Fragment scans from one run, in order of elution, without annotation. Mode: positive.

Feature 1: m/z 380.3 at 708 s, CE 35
249.1 21
311.4 9
312.0 100

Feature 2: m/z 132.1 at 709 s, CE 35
86.3 100

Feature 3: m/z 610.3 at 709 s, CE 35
174.2 3
195.1 16
196.3 5
224.3 4
236.2 6
237.3 4
365.2 8
366.2 11
368.2 8
369.2 6
397.3 54
398.2 89
435.3 4
436.3 8
437.2 10
448.2 55
449.2 100
577.4 5
578.3 33
592.2 4
593.3 3

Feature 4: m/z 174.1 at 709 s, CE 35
84.3 4
114.2 44
118.3 7
128.2 38
132.2 37
143.5 12
145.3 9
146.3 13
150.9 4
151.8 9
153.3 100
154.2 6
155.2 3
156.2 55
157.1 19
159.1 4
162.1 20
162.7 3
164.7 74
165.8 5

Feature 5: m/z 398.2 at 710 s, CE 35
132.2 100
251.4 4
358.7 3
379.9 6
381.2 3

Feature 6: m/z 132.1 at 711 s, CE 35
86.3 100

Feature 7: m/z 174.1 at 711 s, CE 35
102.3 6
114.2 18
115.3 12
116.1 6
117.2 7
128.2 100
130.4 16
132.2 55
133.2 7
143.9 4
145.2 8
146.2 15
150.9 40
153.2 74
154.2 6
156.1 61
157.3 16
158.7 6
159.3 5
161.9 16
162.5 8
164.7 49
165.6 13

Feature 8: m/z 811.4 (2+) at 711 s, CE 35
666.2 12
667.0 4
680.2 46
681.0 13
722.6 10
723.4 4
727.7 4
736.9 100
737.9 5
788.4 22
793.6 9
1065.4 4
1066.4 5
1164.5 5
1165.5 16
1166.5 5
1222.5 5

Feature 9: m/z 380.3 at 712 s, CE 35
249.0 26
311.9 100

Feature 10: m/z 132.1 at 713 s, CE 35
86.3 100

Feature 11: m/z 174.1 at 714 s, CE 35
72.4 9
73.3 6
110.3 4
114.2 39
115.3 86
118.2 6
128.3 58
130.2 6
132.1 52
138.4 6
143.8 8
145.0 11
146.2 14
150.6 30
151.4 9
153.3 33
153.9 7
156.0 100
157.1 56
159.2 3
159.8 9
162.2 18
164.5 24
165.3 31
171.8 3

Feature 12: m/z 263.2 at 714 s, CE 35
132.2 100
146.0 5
159.6 7
172.2 3
173.0 4
175.2 6
188.5 3
191.0 5
200.1 4
201.1 4
207.3 5
217.2 5
218.2 6
222.1 12
227.1 3
231.3 4
235.3 15
236.1 5
245.0 70
246.1 9
247.6 11
254.1 13
257.0 14

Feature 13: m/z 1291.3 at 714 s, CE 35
1259.6 100

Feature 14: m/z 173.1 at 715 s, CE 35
57.2 11
59.4 25
86.1 7
114.4 17
115.3 14
117.3 39
126.7 12
127.3 23
128.3 10
130.3 41
131.3 27
132.2 30
143.2 26
145.2 71
149.2 3
150.4 33
155.1 100
156.2 48
158.4 9
163.5 18
164.2 17

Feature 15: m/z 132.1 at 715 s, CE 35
86.3 100

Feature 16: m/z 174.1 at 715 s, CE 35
60.3 4
72.4 10
73.3 11
97.3 3
102.4 3
114.2 19
115.2 100
118.3 5
128.2 19
132.3 17
142.2 4
143.5 5
145.3 7
146.3 7
153.2 13
153.9 3
156.1 46
157.2 66
165.0 24

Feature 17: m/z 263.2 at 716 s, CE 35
86.4 7
132.3 52
133.4 5
150.3 5
157.2 5
158.8 3
160.3 6
163.4 11
173.3 7
177.3 7
191.2 4
203.4 13
204.2 3
207.2 23
217.2 22
218.3 6
219.1 4
221.3 4
222.0 13
227.0 4
234.3 5
235.1 8
236.2 5
245.1 100
247.6 6
249.8 7
253.5 8
254.6 5

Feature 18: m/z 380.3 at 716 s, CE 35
249.2 19
312.0 100

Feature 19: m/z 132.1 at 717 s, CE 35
86.3 100

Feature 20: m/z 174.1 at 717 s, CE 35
60.3 3
72.4 10
73.3 10
114.2 8
115.3 100
116.2 4
128.2 9
132.3 10
143.7 4
146.3 4
153.0 6
156.1 23
157.3 61

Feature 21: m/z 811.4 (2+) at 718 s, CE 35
666.1 9
667.0 4
680.3 46
722.9 13
728.2 6
736.9 100
737.9 4
788.5 18
793.8 10
1065.5 3
1066.5 7
1164.5 7
1165.5 13
1166.5 6
1221.8 5
1222.6 6

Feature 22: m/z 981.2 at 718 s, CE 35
639.0 100
800.3 23

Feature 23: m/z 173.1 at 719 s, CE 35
59.5 32
71.4 6
74.3 17
77.2 15
83.3 9
88.3 10
104.3 6
109.3 10
111.5 7
113.1 14
115.1 8
117.1 56
127.2 70
129.3 16
130.2 22
131.3 86
132.2 26
141.1 3
145.1 67
150.3 18
153.1 16
155.2 100
156.0 22
158.4 12
164.1 17

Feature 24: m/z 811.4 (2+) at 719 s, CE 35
666.2 11
667.1 6
680.2 57
681.0 17
722.9 15
723.7 4
728.1 8
736.8 100
737.5 32
788.3 22
789.1 7
793.7 12
794.5 4
801.8 3
994.4 3
995.5 3
1065.4 6
1066.4 9
1067.4 4
1164.5 11
1165.5 23
1166.6 5
1222.6 11

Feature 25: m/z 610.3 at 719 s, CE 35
195.2 14
196.2 7
236.3 7
237.2 3
337.3 3
365.1 8
366.2 16
368.3 9
369.3 11
397.2 53
398.2 100
435.3 3
436.2 8
437.2 12
448.2 60
449.2 98
577.5 7
578.3 37
592.2 5
593.3 5

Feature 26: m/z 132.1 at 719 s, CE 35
86.3 100

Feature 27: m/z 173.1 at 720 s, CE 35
59.4 18
69.3 5
81.4 7
87.5 5
89.0 15
97.7 8
104.4 17
115.5 5
116.6 15
117.3 65
127.1 100
129.3 77
130.3 42
131.4 83
132.1 12
134.6 20
143.9 15
145.2 40
155.1 89
156.2 73
158.4 7
163.7 14

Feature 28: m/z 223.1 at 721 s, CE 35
127.2 4
135.4 4
137.3 12
141.4 5
147.3 5
152.3 45
153.3 48
155.2 4
159.2 12
160.7 5
163.3 4
165.0 4
167.3 11
177.1 10
178.9 6
180.3 7
181.1 6
187.2 12
188.0 4
191.2 4
193.7 7
194.5 6
195.2 100
199.9 4
205.2 27
207.2 32
213.2 8
213.9 4

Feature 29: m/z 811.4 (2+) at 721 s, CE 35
665.7 3
666.4 13
680.2 56
681.0 18
723.0 19
728.0 10
736.8 100
737.4 32
787.9 4
788.5 21
793.7 10
794.4 5
802.0 4
995.5 5
1065.4 4
1066.4 8
1164.5 11
1165.5 22
1166.5 7
1221.9 4
1222.5 7

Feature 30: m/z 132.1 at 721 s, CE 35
86.3 100

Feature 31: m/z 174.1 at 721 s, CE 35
72.4 9
73.3 6
97.2 4
114.2 17
115.3 100
118.2 4
128.2 17
132.2 17
143.7 4
146.2 8
153.1 6
156.1 27
157.2 52
162.3 4
165.1 13

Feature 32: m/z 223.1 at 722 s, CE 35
131.2 4
133.4 4
137.2 14
139.2 5
145.1 8
149.4 8
151.3 8
152.2 59
153.2 36
155.3 4
159.3 6
161.4 7
167.7 8
177.1 30
181.1 7
188.1 6
195.2 100
197.0 4
199.8 3
205.2 22
206.3 11
207.2 34
212.9 15
223.4 3

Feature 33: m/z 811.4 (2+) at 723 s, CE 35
308.2 5
666.2 15
666.9 3
680.2 59
680.9 14
722.7 13
723.5 6
727.8 5
728.5 5
736.7 100
737.5 30
788.4 25
793.2 4
793.9 7
994.4 3
995.4 5
1065.5 5
1066.4 8
1164.5 11
1165.5 19
1166.5 8
1221.5 4
1222.6 8

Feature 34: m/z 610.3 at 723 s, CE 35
174.2 4
195.1 16
196.2 5
236.1 6
237.2 4
365.3 5
366.1 10
368.2 8
369.2 8
397.2 50
398.3 99
435.2 5
436.2 9
437.2 11
448.1 51
449.2 100
578.2 36
592.4 4

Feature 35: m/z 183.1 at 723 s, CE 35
136.2 12
137.2 23
165.2 40
166.1 100

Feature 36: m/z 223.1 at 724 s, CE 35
69.5 5
81.4 5
123.4 4
135.5 3
137.2 5
140.9 3
152.2 100
153.1 25
159.0 9
163.1 10
164.9 6
167.0 4
177.1 37
178.1 3
179.1 7
181.1 5
181.8 12
186.6 4
187.3 9
193.0 6
195.1 95
197.2 8
205.2 50
206.2 8
207.1 32
208.5 4
213.2 11
214.0 14

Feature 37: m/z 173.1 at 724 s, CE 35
59.3 20
73.2 9
97.1 5
99.3 11
104.0 6
115.0 37
117.2 49
127.0 39
128.6 76
129.3 34
130.1 10
131.0 89
144.8 100
145.5 29
153.1 20
155.0 59
158.2 9
162.6 14
163.8 51

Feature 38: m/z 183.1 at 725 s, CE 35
136.2 9
137.2 22
165.1 27
166.1 100

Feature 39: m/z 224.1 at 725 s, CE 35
119.3 4
124.0 3
136.1 12
152.2 5
153.1 11
154.1 4
162.4 8
165.1 27
168.2 5
178.3 59
180.1 7
182.6 9
183.2 24
186.0 6
188.3 14
196.1 38
201.0 7
203.2 10
206.0 100
207.3 99
208.1 3
215.2 14

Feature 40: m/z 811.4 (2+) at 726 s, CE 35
666.2 12
667.0 4
679.8 9
680.5 47
723.0 16
736.3 11
737.0 100
737.9 4
788.5 19
793.6 8
1066.4 6
1164.6 8
1165.6 15
1166.6 5
1222.6 6

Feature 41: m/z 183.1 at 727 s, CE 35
136.3 12
137.2 23
165.1 35
166.1 100

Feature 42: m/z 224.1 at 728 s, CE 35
124.6 4
129.3 5
143.5 5
152.3 8
154.2 4
160.2 3
161.9 7
165.2 19
168.0 5
175.1 4
177.4 4
178.1 21
180.1 3
182.4 5
183.1 19
186.1 4
188.1 4
189.0 3
196.1 29
200.8 19
206.0 82
207.2 100
208.3 10
212.3 5
213.9 7
214.8 12
215.7 3
224.1 9

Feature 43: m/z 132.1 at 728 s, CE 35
86.3 100

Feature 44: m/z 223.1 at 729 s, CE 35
121.2 5
137.1 11
145.3 7
149.5 4
151.6 8
152.3 100
153.3 32
159.2 9
163.3 10
164.4 5
167.2 6
177.2 37
179.3 21
181.2 8
181.9 25
183.3 6
187.3 11
193.9 3
195.1 60
200.7 4
205.2 32
207.1 35
208.2 6
212.8 4
214.5 9

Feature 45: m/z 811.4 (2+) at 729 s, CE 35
666.4 8
680.2 37
681.0 13
722.8 14
723.6 3
728.2 7
736.9 100
737.9 4
788.4 16
789.3 3
793.6 8
1065.4 4
1066.4 6
1164.5 7
1165.5 14
1166.5 5
1222.6 5

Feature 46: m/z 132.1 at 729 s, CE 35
86.3 100

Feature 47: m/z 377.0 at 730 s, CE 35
308.0 29
309.0 100

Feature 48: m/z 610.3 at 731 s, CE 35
174.3 3
195.1 16
196.2 8
236.2 7
237.1 4
365.2 9
366.3 16
368.2 7
369.3 11
397.2 54
398.2 100
436.2 7
437.2 9
448.2 62
449.2 89
577.5 8
578.4 32
592.3 5
593.3 4

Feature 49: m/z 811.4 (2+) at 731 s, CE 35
666.3 14
667.0 4
679.8 13
680.5 56
722.9 21
727.8 5
736.8 100
737.5 30
788.5 22
793.3 7
794.0 7
1065.5 4
1066.4 6
1164.5 7
1165.5 19
1166.6 5
1221.5 3
1222.5 10
1223.6 4

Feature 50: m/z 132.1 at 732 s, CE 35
86.3 100

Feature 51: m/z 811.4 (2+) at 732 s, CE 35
308.1 3
665.8 4
666.4 17
680.2 52
680.8 16
681.4 3
722.7 16
723.4 8
727.7 3
728.5 6
736.8 100
737.5 30
788.4 20
789.1 7
793.5 10
794.4 3
995.5 4
1065.5 4
1066.5 9
1164.4 11
1165.5 19
1166.6 5
1221.8 3
1222.6 9

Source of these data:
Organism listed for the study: Spinacia oleracea
MS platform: LTQ-FT (Thermo Fisher Scientific)
Sample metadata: cultivar: Kanaji; tissue: leaf; organism: Spinacia oleracea
Project: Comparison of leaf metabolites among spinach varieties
